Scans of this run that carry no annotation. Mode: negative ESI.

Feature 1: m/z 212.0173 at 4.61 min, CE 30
92.0490:35 136.0423:26 140.9999:30 146.0959:46 148.1116:100 156.0108:22

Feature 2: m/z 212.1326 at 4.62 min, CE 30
92.0489:32 134.0266:6 136.0422:22 141.0000:38 146.0960:53 148.1115:100 156.0112:22 212.1353:8

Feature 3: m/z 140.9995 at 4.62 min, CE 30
77.2475:90 97.1000:71 104.3495:83 106.4625:100 125.9852:84

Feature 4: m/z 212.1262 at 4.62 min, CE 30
92.0489:31 134.0264:6 136.0421:24 140.9999:35 146.0959:49 148.1116:100 156.0108:20 212.1235:7

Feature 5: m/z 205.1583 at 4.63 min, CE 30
75.2935:2 102.4020:2 197.3298:3 197.3506:6 205.1585:100

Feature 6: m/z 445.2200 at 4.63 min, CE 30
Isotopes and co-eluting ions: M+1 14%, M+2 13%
114.9097:18 203.0505:33 204.0786:21 313.2553:82 331.2660:100 359.8073:19 374.0185:20

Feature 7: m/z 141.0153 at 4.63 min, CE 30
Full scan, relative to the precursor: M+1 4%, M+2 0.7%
84.4576:89 124.8036:100

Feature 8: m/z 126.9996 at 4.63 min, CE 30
116.8779:100

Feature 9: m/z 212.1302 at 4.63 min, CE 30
92.0489:32 136.0421:26 140.9999:34 146.0959:50 148.1116:100 156.0109:25

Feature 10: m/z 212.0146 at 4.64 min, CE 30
92.0489:31 134.0262:5 136.0420:22 140.9999:33 146.0959:44 148.1115:100 156.0112:24 212.0140:6

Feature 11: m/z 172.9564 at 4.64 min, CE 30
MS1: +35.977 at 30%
154.9457:100 172.9563:20

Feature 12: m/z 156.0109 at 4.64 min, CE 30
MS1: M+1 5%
78.9719:2 79.9794:4 92.0490:44 156.0109:100

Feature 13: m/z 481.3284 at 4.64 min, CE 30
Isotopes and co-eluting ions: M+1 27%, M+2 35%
148.2252:30 150.7232:26 172.2718:28 189.1422:30 199.3178:100 237.8910:29 304.2220:41 319.6378:28

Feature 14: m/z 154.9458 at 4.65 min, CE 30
72.9914:1 76.9688:1 154.9457:100

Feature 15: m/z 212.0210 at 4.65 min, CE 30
92.0490:30 134.0264:6 136.0420:25 140.9998:34 146.0959:48 148.1116:100 156.0108:23

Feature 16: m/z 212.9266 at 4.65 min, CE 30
92.0489:14 93.0522:18 136.0423:12 137.0458:10 141.0001:13 142.0030:21 147.0995:47 148.1115:7 149.1150:100 157.0148:12

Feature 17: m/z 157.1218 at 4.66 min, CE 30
75.0072:6 83.8962:3 93.0526:4 96.9749:3 98.9377:18 113.9246:59 134.9807:3 139.0758:3 157.1218:100

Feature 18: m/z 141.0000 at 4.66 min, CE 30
80.4535:100 111.7504:98

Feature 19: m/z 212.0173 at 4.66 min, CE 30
92.0489:39 136.0421:30 140.9997:36 146.0959:57 148.1116:100 156.0110:22

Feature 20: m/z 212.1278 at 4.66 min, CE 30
92.0490:29 134.0264:5 136.0421:27 140.9996:33 146.0959:46 148.1116:100 156.0108:23

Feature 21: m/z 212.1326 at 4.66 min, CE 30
92.0489:33 134.0265:5 136.0420:21 140.9999:35 146.0958:52 148.1115:100 156.0111:20 212.1353:8

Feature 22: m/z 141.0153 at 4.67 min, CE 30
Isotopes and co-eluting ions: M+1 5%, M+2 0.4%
72.0281:78 72.9421:75 85.9948:81 86.9599:77 87.9190:84 101.9013:76 116.0504:75 116.0939:100 121.0857:77 128.8570:77

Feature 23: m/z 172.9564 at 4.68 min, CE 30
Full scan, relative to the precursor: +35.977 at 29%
154.9457:100 172.9564:21

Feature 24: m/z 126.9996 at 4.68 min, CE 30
74.5276:89 74.9127:100 84.5841:96 95.2687:98

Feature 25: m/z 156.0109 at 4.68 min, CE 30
92.0489:49 156.0108:100

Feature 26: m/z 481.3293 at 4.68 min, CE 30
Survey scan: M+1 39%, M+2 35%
73.8852:79 102.7136:71 134.1901:94 201.1955:100 221.3981:98

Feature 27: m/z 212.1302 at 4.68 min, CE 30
92.0489:28 136.0421:24 140.9998:30 146.0958:49 148.1115:100 156.0109:20

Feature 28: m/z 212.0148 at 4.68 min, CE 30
92.0490:25 136.0421:23 140.9998:31 146.0959:46 148.1116:100 156.0107:20 212.0114:6

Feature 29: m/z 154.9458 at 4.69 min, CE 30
72.9915:4 154.9458:100

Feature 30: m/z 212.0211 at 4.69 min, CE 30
92.0489:31 134.0266:6 136.0422:23 140.9998:32 146.0958:48 148.1115:100 156.0109:20

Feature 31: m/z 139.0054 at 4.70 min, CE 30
73.3439:5 96.7035:4 96.9585:100 115.5449:5 139.0057:24

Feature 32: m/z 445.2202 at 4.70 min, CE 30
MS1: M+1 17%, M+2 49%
98.9318:7 151.0747:13 179.0702:100 203.0486:12 313.2558:13 331.2654:62 427.3560:11

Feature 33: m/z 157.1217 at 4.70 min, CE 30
75.0070:6 93.0523:6 96.9744:4 98.9374:11 113.0954:3 113.9246:61 139.0760:4 157.1219:100

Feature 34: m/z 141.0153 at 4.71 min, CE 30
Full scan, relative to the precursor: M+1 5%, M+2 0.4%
87.7007:98 97.9926:93 134.4313:100

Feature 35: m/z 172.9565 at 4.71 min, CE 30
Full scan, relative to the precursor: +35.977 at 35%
154.9457:100 172.9564:20

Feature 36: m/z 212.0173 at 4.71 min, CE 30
92.0489:32 134.0264:5 136.0422:24 140.9999:31 146.0958:50 148.1116:100 156.0108:21

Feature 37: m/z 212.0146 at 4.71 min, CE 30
92.0489:30 134.0267:5 136.0421:23 140.9998:28 146.0958:42 148.1116:100 156.0108:19 212.0146:6

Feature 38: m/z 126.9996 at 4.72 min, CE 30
70.5842:79 73.7247:100 104.0338:82 107.1191:85

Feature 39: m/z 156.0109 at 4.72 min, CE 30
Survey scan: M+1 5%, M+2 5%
79.9797:3 92.0490:44 156.0110:100

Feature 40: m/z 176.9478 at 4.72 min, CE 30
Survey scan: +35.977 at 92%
94.9791:9 156.9414:100 158.9366:12 176.9474:18

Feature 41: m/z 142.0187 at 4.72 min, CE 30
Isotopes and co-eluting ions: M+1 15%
71.7615:74 76.4572:74 80.1669:86 90.8003:100

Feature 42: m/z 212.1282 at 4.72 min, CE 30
92.0489:30 134.0262:7 136.0421:24 140.9999:37 146.0959:47 148.1116:100 156.0109:24 197.0747:5

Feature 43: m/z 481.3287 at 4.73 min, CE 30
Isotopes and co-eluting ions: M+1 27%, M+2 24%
201.2021:100 210.9822:42 351.1000:49 391.2331:82

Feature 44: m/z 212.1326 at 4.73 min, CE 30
92.0489:34 134.0264:5 136.0421:23 140.9999:34 146.0959:51 148.1116:100 156.0110:25

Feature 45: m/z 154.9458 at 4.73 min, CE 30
72.9914:3 127.1239:1 145.4314:1 154.9457:100

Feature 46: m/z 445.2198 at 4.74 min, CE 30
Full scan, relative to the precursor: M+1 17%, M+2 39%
191.0551:22 203.0518:23 313.2567:82 331.2671:100 335.6848:24 384.8998:24 392.8784:22

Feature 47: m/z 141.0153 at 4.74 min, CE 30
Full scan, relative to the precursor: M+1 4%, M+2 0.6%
71.1407:98 83.6413:100 108.8333:98 133.9089:96

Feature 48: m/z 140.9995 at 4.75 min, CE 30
113.4036:100

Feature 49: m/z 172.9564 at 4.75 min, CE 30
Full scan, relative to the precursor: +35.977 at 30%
154.9457:100 172.9563:21

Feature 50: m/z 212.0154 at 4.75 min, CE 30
92.0489:29 134.0266:5 136.0420:23 140.9998:34 146.0958:42 148.1115:100 156.0107:22

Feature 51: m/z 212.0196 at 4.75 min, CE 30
92.0489:29 134.0265:5 136.0420:24 140.9998:35 146.0958:47 148.1115:100 156.0111:18

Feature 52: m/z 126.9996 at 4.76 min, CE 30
106.3909:91 125.3523:100

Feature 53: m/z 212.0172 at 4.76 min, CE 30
92.0489:36 134.0266:6 136.0421:24 140.9998:32 146.0959:51 148.1114:100 156.0109:24

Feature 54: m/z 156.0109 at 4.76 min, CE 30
78.9716:2 92.0489:43 156.0108:100

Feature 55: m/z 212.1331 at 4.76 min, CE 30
92.0489:30 134.0265:6 136.0422:21 140.9998:33 146.0959:49 148.1115:100 156.0110:19 197.0703:5

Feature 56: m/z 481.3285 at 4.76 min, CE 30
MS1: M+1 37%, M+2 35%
84.9429:66 201.2037:100 215.8685:62 291.6884:58 391.2329:77 441.2501:58

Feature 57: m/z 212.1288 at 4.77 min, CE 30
92.0489:29 134.0257:6 136.0420:23 140.9998:35 146.0959:48 148.1116:100 156.0109:24

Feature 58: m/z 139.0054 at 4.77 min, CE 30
95.1236:4 96.9584:100 139.0057:33

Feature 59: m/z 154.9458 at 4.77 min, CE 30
72.9914:4 136.8409:1 154.9457:100

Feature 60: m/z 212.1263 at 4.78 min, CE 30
92.0489:28 134.0264:7 136.0422:23 140.9998:35 146.0958:49 148.1116:100 156.0109:25

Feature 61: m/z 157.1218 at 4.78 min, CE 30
75.0070:6 76.0029:3 93.0523:10 96.9746:5 98.9373:19 113.9245:57 136.9202:3 157.1218:100

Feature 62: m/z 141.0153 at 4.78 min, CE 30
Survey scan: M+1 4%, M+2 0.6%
109.2905:100 122.1933:99

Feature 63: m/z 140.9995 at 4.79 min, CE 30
74.7208:81 86.5963:80 110.4470:100 110.7563:92

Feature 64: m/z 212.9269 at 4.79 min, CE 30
92.0488:15 93.0523:21 136.0424:13 137.0456:10 140.9999:14 142.0033:20 147.0993:50 149.1150:100 156.0110:9 157.0141:11

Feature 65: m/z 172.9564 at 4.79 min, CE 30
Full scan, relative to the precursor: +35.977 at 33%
154.9457:100 172.9564:21

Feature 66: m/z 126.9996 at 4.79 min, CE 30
96.8734:95 100.3143:100

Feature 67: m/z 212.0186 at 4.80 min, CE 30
92.0489:35 136.0418:27 141.0000:37 146.0959:47 148.1116:100 156.0110:24

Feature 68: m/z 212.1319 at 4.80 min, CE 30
92.0489:33 134.0265:6 136.0421:26 140.9999:32 146.0958:46 148.1115:100 156.0109:24

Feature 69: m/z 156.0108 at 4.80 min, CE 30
92.0490:50 156.0109:100

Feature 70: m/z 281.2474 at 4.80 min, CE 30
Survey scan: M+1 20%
239.1141:1 281.2474:100

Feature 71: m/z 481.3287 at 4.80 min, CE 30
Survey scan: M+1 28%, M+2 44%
93.6327:34 96.3685:30 122.1199:33 230.3375:31 391.2303:100

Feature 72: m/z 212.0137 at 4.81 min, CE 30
92.0490:30 134.0265:7 136.0422:25 140.9998:33 146.0958:48 148.1115:100 156.0109:21 212.0134:7

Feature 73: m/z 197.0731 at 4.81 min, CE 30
84.1299:57 94.6866:50 95.0658:54 140.6129:52 154.9455:100 176.9280:72

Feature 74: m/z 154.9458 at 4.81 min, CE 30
72.9913:2 76.9385:1 154.9458:100

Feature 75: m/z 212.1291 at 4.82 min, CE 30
92.0489:33 134.0266:7 136.0421:26 140.9998:38 146.0959:53 148.1115:100 156.0110:27

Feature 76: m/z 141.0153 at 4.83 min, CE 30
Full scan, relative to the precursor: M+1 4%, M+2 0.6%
89.7673:100 112.5002:79

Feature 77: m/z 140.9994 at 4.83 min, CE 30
73.8143:93 98.6209:86 106.1600:94 113.1366:100

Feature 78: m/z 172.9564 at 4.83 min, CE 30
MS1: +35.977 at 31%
154.9457:100 172.9564:19

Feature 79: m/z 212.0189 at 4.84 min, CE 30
92.0489:31 134.0266:5 136.0421:22 140.9999:35 146.0959:48 148.1116:100 156.0108:23

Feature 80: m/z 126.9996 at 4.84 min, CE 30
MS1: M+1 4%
114.1099:100

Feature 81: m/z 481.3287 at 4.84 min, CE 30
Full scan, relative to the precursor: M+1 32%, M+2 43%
156.0376:70 255.2313:87 272.0538:62 391.2329:100

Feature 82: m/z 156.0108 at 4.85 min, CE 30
92.0490:47 156.0109:100

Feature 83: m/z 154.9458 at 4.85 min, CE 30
72.9914:2 154.9458:100

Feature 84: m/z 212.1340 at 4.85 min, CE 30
92.0489:31 134.0264:5 136.0420:22 140.9998:36 146.0958:48 148.1115:100 156.0107:22

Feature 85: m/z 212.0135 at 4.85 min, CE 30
92.0490:32 134.0265:5 136.0420:22 140.9998:33 146.0958:41 148.1116:100 156.0106:23 197.2139:7

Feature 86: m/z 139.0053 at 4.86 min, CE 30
96.9585:100 139.0054:29

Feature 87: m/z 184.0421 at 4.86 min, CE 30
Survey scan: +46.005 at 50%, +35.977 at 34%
76.9682:6 80.0774:1 94.9789:5 148.0219:1 166.0309:11 184.0420:100

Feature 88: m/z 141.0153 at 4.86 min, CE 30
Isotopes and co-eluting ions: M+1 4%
80.5856:99 86.4161:100 90.5651:88 94.3980:93 105.6805:87 123.6859:88 124.6264:94 133.4425:91

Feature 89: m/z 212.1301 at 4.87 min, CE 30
92.0490:31 136.0424:21 140.9999:35 146.0959:50 148.1116:100 156.0109:22

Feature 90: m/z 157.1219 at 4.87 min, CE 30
75.0069:3 75.8890:2 78.8696:2 93.0522:10 96.9750:2 98.9376:14 113.0954:5 113.9246:47 157.1218:100

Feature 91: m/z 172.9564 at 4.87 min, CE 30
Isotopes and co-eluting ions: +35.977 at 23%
154.9457:100 172.9563:19

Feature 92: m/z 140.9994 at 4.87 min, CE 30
71.0757:100 77.0275:77 84.0012:67 90.9582:73 94.1111:71 98.0883:71 98.9349:73 110.9751:72 129.1075:81 130.0253:72

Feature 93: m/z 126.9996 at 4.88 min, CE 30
90.0889:100 91.3908:81

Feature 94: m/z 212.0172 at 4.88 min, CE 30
92.0489:32 136.0421:23 140.9998:35 146.0960:50 148.1116:100 156.0109:23 212.0135:8

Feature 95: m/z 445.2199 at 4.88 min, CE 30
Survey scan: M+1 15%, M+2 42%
191.0552:8 203.0608:5 251.0773:4 295.2440:8 313.2555:47 331.2655:100 415.3046:22 427.3418:6

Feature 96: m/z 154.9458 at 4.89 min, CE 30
72.9913:1 88.9797:1 154.9457:100

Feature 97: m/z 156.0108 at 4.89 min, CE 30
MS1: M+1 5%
79.9796:2 92.0489:46 156.0109:100

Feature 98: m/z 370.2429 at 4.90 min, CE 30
131.9340:28 238.0714:43 244.8198:30 280.1186:100

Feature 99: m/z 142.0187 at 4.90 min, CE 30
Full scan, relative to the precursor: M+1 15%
86.1282:85 90.0489:84 97.5315:87 103.8604:100

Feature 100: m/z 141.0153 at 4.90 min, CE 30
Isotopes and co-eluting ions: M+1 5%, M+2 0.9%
80.4176:86 136.6142:100

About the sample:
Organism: Homo sapiens
Acquired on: Thermo Q Exactive Plus Orbitrap
Study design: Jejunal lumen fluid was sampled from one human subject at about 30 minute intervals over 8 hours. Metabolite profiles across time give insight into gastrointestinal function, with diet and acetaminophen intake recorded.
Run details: time: time point 16; material: jejunum lumen supernatant; method: CSH, negative mode; factor: Time point 16
Project: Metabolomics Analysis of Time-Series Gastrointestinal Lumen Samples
